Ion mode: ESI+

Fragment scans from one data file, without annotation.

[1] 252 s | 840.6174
184.0753 [32]
782.5696 [100]

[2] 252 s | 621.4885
123.1179 [33]
163.1461 [33]
201.1539 [33]
335.2772 [100]
337.2758 [67]
456.3848 [33]
585.3693 [29]

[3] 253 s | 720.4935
44.0503 [3]
184.0695 [42]
288.2714 [4]
335.2592 [100]
386.2504 [41]
458.2687 [2]
577.4918 [2]
577.5121 [4]
578.5204 [4]
579.4655 [15]
579.4858 [19]
579.5128 [46]

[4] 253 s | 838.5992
184.0789 [31]
262.0575 [4]
758.5642 [2]
778.0979 [2]
780.5532 [100]
802.5145 [2]

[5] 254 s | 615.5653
71.0847 [72]
83.0858 [15]
85.1001 [54]
99.1149 [90]
113.1192 [18]
127.1487 [18]
177.1158 [15]
261.2180 [15]
360.0652 [18]
558.3046 [15]
615.5663 [100]

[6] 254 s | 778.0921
184.0718 [100]
719.4506 [4]

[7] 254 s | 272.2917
57.0670 [33]
58.0653 [67]
67.0539 [29]
71.0812 [33]
93.0669 [33]
202.0919 [29]
220.0062 [33]
254.2842 [67]
272.2921 [100]

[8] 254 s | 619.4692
67.0520 [67]
79.0525 [33]
116.0583 [29]
135.1156 [29]
175.1396 [29]
201.1288 [33]
332.2289 [29]
335.2733 [100]
520.4034 [29]
615.5620 [33]

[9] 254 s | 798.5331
184.0753 [26]
657.5776 [3]
786.5931 [100]

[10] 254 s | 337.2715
55.0506 [13]
55.0527 [27]
59.0518 [13]
59.0583 [100]
67.0540 [66]
79.0560 [13]
81.0730 [40]
83.0859 [27]
93.0658 [27]
95.0875 [40]
107.0811 [13]
109.0936 [13]
119.0862 [13]
121.1076 [13]
133.0962 [13]
137.1349 [27]
171.1122 [11]
262.0970 [11]

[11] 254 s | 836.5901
170.1975 [6]
184.0734 [74]
253.2946 [6]
262.0488 [46]
338.2144 [6]
579.1383 [6]
588.4893 [6]
695.4078 [6]
748.4847 [6]
756.5577 [13]
776.2416 [6]
778.5295 [100]
782.4875 [6]

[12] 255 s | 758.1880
184.0732 [100]

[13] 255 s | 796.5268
184.0717 [100]
523.4409 [3]
551.5129 [7]
621.4921 [11]
737.4178 [11]
737.4406 [14]
784.5939 [11]
786.6109 [7]
796.5324 [85]

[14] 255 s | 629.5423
59.0607 [5]
81.0669 [10]
114.1321 [4]
159.1156 [4]
219.1281 [4]
269.2949 [4]
561.9623 [4]
603.5243 [69]
627.5396 [5]
629.5476 [100]

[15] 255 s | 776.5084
44.0485 [5]
59.0594 [17]
179.9821 [6]
184.0755 [100]
185.0703 [12]
561.5057 [12]
576.4887 [6]
577.5063 [52]
599.4671 [6]
601.5192 [17]
635.5154 [17]
635.5826 [23]
635.6109 [12]
702.4991 [12]
718.5017 [35]
718.5355 [67]
733.4113 [12]

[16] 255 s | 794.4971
184.0696 [36]
185.0777 [5]
595.4686 [2]
616.5629 [2]
653.5014 [2]
735.4252 [5]
735.4823 [2]
736.5516 [2]
756.5153 [2]
757.5457 [75]
757.5612 [100]
794.5089 [37]

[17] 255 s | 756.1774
184.0731 [100]
615.5731 [2]

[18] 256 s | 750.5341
164.0109 [3]
184.0734 [9]
601.5151 [100]
707.4891 [7]

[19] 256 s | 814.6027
184.0713 [55]
756.5566 [100]
778.5206 [6]
814.6120 [4]

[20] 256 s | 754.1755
184.0734 [100]

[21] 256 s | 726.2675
83.0857 [4]
135.1198 [2]
184.0731 [5]
335.2537 [5]
392.2748 [2]
585.5247 [100]
603.5248 [5]

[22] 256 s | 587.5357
43.0532 [3]
57.0341 [36]
57.0691 [59]
71.0847 [100]
81.0678 [3]
83.0871 [3]
85.1027 [60]
95.0873 [5]
99.1163 [26]
113.1327 [19]
127.1487 [11]
141.1585 [7]
155.1778 [6]
169.1941 [5]
183.2083 [3]
197.2260 [5]

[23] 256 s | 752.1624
86.0955 [3]
184.0731 [100]
569.4561 [3]
589.5094 [4]
589.5400 [18]
611.5217 [15]
611.5563 [7]
693.4215 [4]
693.4510 [5]
730.5249 [21]
730.5742 [3]

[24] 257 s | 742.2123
601.5170 [100]

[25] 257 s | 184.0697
58.0631 [5]
78.0377 [5]
93.0399 [6]
96.0555 [12]
101.9446 [6]
104.1030 [100]
115.0506 [6]
126.1244 [6]
126.1259 [6]
155.0732 [5]

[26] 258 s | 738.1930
597.4864 [100]

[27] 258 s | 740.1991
599.5013 [100]

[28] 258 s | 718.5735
577.5156 [100]

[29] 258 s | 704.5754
184.0733 [100]
563.4940 [5]

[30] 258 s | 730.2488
184.0715 [43]
588.5403 [5]
589.5446 [100]

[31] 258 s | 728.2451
57.0691 [2]
184.0718 [3]
587.5314 [100]

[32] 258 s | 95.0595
41.0360 [60]
51.0113 [20]
54.0302 [100]
67.0379 [20]
68.0478 [60]
95.0573 [80]

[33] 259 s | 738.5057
597.4871 [100]

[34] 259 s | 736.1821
184.0727 [13]
185.0751 [3]
595.4695 [100]
734.5665 [2]

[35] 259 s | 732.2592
184.0725 [100]

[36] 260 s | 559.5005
57.0692 [75]
71.0861 [100]
85.0977 [24]
85.1003 [75]
99.1152 [50]
109.0994 [21]
137.1447 [21]
183.2106 [21]
546.4904 [21]

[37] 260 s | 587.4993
43.0551 [4]
57.0691 [47]
71.0847 [100]
83.0857 [2]
85.1014 [92]
97.0989 [4]
99.1149 [29]
111.1156 [2]
113.1356 [9]
125.1243 [2]
127.1455 [9]
141.1601 [13]
155.1777 [5]
197.2299 [2]

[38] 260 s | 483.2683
69.0664 [6]
71.0825 [6]
81.0692 [6]
89.0583 [6]
97.1033 [3]
123.1118 [3]
133.0816 [3]
135.1120 [3]
135.1153 [6]
149.1312 [2]
155.0088 [11]
191.1050 [2]
231.0464 [2]
237.2214 [11]
311.2474 [100]

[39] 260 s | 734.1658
184.0727 [100]
185.0751 [4]
732.5605 [3]

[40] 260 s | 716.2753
575.5064 [100]
